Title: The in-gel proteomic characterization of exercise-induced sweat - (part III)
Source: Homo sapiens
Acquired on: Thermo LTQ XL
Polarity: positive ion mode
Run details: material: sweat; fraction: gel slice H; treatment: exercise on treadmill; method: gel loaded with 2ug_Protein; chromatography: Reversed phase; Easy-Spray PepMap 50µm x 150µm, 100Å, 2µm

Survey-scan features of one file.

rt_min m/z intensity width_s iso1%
12.93 405.951 4.2e3 97 -
12.93 520.851 4.0e3 90 -
12.93 470.904 3.7e3 135 -
12.93 565.909 3.4e3 75 -
13.05 978.750 2.3e4 149 -
13.05 352.897 1.6e4 149 -
13.05 394.903 1.5e4 223 -
13.05 580.862 1.2e4 112 -
13.05 484.850 1.2e4 245 -
13.05 988.781 1.1e4 119 -
13.05 570.825 9.1e3 269 -
13.05 970.878 7.6e3 97 -
13.05 1156.711 7.4e3 67 -
13.05 451.870 7.3e3 269 -
13.05 639.830 7.3e3 223 -
13.05 486.875 5.9e3 186 -
13.05 1119.708 5.8e3 104 -
13.05 1212.730 5.4e3 59 -
13.05 611.949 5.2e3 97 -
13.05 1118.743 4.8e3 97 -
13.05 778.807 4.4e3 112 -
13.05 942.778 4.3e3 134 -
13.05 590.877 3.8e3 97 -
13.17 848.792 2.5e4 149 -
13.17 706.800 2.4e4 179 -
13.17 814.816 1.9e4 142 -
13.17 1092.735 1.8e4 89 -
13.17 588.837 1.5e4 238 -
13.17 1228.709 1.4e4 104 -
13.17 1020.735 1.2e4 112 -
13.17 628.784 1.1e4 237 -
13.17 706.839 1.1e4 134 -
13.17 969.795 1.0e4 97 -
13.17 392.907 1.0e4 134 -
13.17 707.854 9.3e3 112 -
13.17 568.870 9.1e3 82 -
13.17 812.820 9.1e3 112 -
13.17 634.801 8.7e3 215 -
13.17 698.828 8.4e3 119 -
13.17 530.878 7.4e3 112 -
13.17 578.843 6.6e3 127 -
13.17 736.800 6.5e3 127 -
13.17 836.795 6.2e3 97 -
13.17 425.945 5.8e3 216 -
13.17 808.799 5.5e3 96 -
13.17 366.930 5.1e3 134 -
13.17 716.793 4.7e3 82 -
13.17 822.814 4.5e3 59 -
13.17 490.053 4.5e3 37 -
13.17 602.869 4.0e3 67 -
13.17 995.788 3.9e3 74 -
13.30 754.803 2.4e4 134 -
13.30 509.872 1.7e4 208 -
13.30 852.809 1.5e4 119 -
13.30 853.780 1.4e4 104 -
13.30 1240.742 1.2e4 74 -
13.30 482.898 9.8e3 135 -
13.30 548.884 8.8e3 142 -
13.30 1086.761 7.3e3 119 -
13.30 557.829 7.2e3 207 -
13.30 823.761 6.8e3 215 -
13.30 1125.730 6.7e3 149 -
13.30 590.851 6.6e3 134 -
13.30 906.751 6.2e3 112 -
13.30 472.910 6.0e3 157 -
13.30 496.843 5.9e3 97 -
13.30 713.818 5.5e3 134 -
13.30 874.799 5.0e3 37 -
13.30 512.871 5.0e3 199 -
13.30 372.318 4.8e3 555 -
13.30 661.876 4.2e3 82 -
13.30 908.740 4.2e3 67 -
13.30 440.910 3.4e3 82 -
13.42 724.810 1.7e4 179 -
13.42 553.853 1.3e4 156 -
13.42 974.803 1.1e4 59 -
13.42 781.821 9.0e3 164 -
13.42 362.852 7.3e3 266 -
13.42 578.125 7.1e3 388 -
13.42 642.831 6.9e3 112 -
13.42 379.915 6.7e3 179 -
13.42 1076.754 6.0e3 119 -
13.42 546.887 5.0e3 209 -
13.42 408.880 4.6e3 186 -
13.42 589.890 4.5e3 52 -
13.42 452.900 4.4e3 134 -
13.42 760.820 4.4e3 89 -
13.42 766.796 4.3e3 82 -
13.42 747.827 3.7e3 67 -
13.54 770.774 8.3e3 149 -
13.54 442.829 7.8e3 178 -
13.54 854.811 7.7e3 134 -
13.54 750.785 7.6e3 179 -
13.54 642.869 7.3e3 127 -
13.54 807.797 6.9e3 194 -
13.54 850.748 6.4e3 60 -
13.54 666.851 5.7e3 126 -
13.54 573.865 4.6e3 261 -
13.54 563.914 4.2e3 67 -
13.67 689.827 1.1e4 242 -
13.67 498.826 9.8e3 171 -
13.67 438.922 8.9e3 328 -
13.67 886.761 7.3e3 134 -
13.67 763.794 5.0e3 104 -
13.67 491.923 4.9e3 283 -
13.67 668.828 4.5e3 44 -
13.67 525.845 4.4e3 186 -
13.79 723.801 1.5e4 141 -
13.79 373.898 1.3e4 320 -
13.79 620.827 1.2e4 156 -
13.79 671.823 1.2e4 208 -
13.79 624.845 8.8e3 119 -
13.79 578.804 8.1e3 156 -
13.79 434.904 7.1e3 59 -
13.79 845.785 6.4e3 112 -
13.79 700.819 6.3e3 45 -
13.79 959.737 5.6e3 164 -
13.79 448.845 5.5e3 37 -
13.79 723.764 4.2e3 133 -
13.79 352.238 4.0e3 616 -
13.79 829.778 3.9e3 82 -
13.92 756.804 9.7e3 134 -
13.92 714.778 8.2e3 156 -
13.92 360.913 7.0e3 297 -
13.92 517.842 5.8e3 162 -
13.92 875.745 5.4e3 156 -
13.92 469.864 4.9e3 155 -
13.92 661.819 3.8e3 37 -
13.92 802.783 3.7e3 52 -
14.04 645.847 1.7e4 208 -
14.04 416.899 9.6e3 282 -
14.04 937.753 5.6e3 112 -
14.04 457.870 5.4e3 176 -
14.04 547.841 3.8e3 155 -
14.04 1011.718 3.7e3 67 -
14.04 472.886 3.3e3 60 -
14.16 665.805 1.5e4 126 -
14.16 376.898 1.2e4 290 -
14.16 614.808 7.4e3 186 -
14.16 627.821 7.2e3 162 -
14.16 490.054 4.7e3 373 -
14.16 653.817 4.7e3 45 -
14.29 801.779 1.2e4 192 -
14.29 605.838 8.1e3 250 -
14.29 569.823 6.2e3 261 -
14.29 783.776 6.2e3 170 -
14.29 593.155 5.0e3 82 -
14.29 563.072 4.5e3 73 -
14.29 672.824 3.9e3 67 -
14.29 434.881 3.3e3 45 -
14.41 535.847 1.5e4 268 -
14.41 815.209 7.0e3 74 -
14.41 683.815 4.4e3 156 -
14.41 597.821 3.8e3 111 -
14.41 475.002 3.7e3 201 -
14.41 426.928 3.1e3 52 -
14.54 696.413 7.0e3 67 -
14.54 500.824 3.4e3 82 -
14.54 373.881 2.4e3 60 -
14.66 439.865 9.7e3 200 -
14.66 566.824 3.4e3 59 -
14.78 628.857 5.0e3 163 -
14.78 496.879 4.9e3 193 -
14.78 363.907 4.7e3 88 -
14.91 496.844 6.7e3 51 -
14.91 480.892 3.7e3 268 -
14.91 452.899 3.5e3 102 -
14.91 579.904 3.3e3 88 -
14.91 906.756 3.1e3 67 -
14.91 576.964 2.9e3 66 -
15.03 411.944 6.9e3 193 -
15.03 432.084 4.1e3 246 -
15.03 399.873 4.1e3 139 -
15.03 587.788 4.0e3 51 -
15.03 481.876 3.6e3 163 -
15.03 539.937 3.3e3 51 -
15.03 578.843 3.3e3 81 -
15.16 688.397 5.8e3 95 -
15.16 459.905 3.8e3 89 -
15.16 647.799 3.3e3 141 -
15.28 615.827 4.7e3 281 -
15.51 579.121 5.5e3 126 -
15.51 369.940 4.2e3 81 -
15.51 781.762 3.2e3 66 -
15.51 574.843 3.1e3 66 -
15.51 841.803 3.0e3 36 -
15.51 520.852 2.5e3 87 -
15.64 476.837 5.1e3 290 -
15.64 477.916 4.5e3 45 -
15.64 462.970 3.8e3 90 -
15.64 568.877 3.1e3 51 -
15.64 452.931 2.7e3 72 -
15.76 595.878 9.1e3 268 -
15.76 710.378 4.1e3 102 -
15.76 457.832 3.6e3 59 -
15.76 653.820 3.4e3 80 -
15.76 461.848 3.3e3 43 -
15.89 651.143 4.9e3 132 -
15.89 520.137 4.6e3 221 -
15.89 366.930 4.6e3 298 -
